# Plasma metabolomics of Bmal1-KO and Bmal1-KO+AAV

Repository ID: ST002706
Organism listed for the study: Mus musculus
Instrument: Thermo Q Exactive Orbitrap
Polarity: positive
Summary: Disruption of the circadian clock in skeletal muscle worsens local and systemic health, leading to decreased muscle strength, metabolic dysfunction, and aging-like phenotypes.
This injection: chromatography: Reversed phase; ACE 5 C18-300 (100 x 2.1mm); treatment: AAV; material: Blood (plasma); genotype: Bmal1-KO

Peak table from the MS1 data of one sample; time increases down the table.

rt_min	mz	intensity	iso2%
0.85	237.181	1.2e5	-
0.85	177.006	1.2e5	-
0.85	188.175	8.3e5	-
0.85	306.961	2.0e5	-
0.85	72.045	1.7e5	-
0.85	134.118	1.3e5	-
0.85	230.185	1.3e5	-
0.86	134.081	1.0e6	-
0.86	413.054	5.0e5	-
0.86	174.089	4.3e5	-
0.86	233.076	3.2e5	-
0.86	217.107	2.7e5	-
0.86	343.160	2.4e5	-
0.86	365.104	2.3e5	-
0.86	292.985	2.0e5	-
0.86	168.043	1.7e5	-
0.86	372.879	1.4e5	-
0.86	141.090	1.3e5	-
0.86	234.962	8.0e5	-
0.86	249.003	5.0e5	-
0.86	290.987	4.4e5	-
0.86	294.918	4.4e5	-
0.86	182.029	3.6e5	-
0.86	375.135	2.8e5	-
0.86	155.081	2.5e5	-
0.86	391.072	2.3e5	-
0.86	190.025	2.2e5	-
0.86	394.861	2.1e5	-
0.86	350.943	1.7e5	-
0.86	321.078	1.5e5	-
0.86	338.900	1.4e5	-
0.86	236.960	1.2e5	-
0.86	334.905	9.9e5	-
0.86	292.920	8.2e5	-
0.86	119.083	7.8e5	-
0.86	278.944	7.5e5	-
0.86	199.047	7.1e5	-
0.86	336.902	6.2e5	-
0.86	397.080	5.9e5	-
0.86	375.099	5.3e5	-
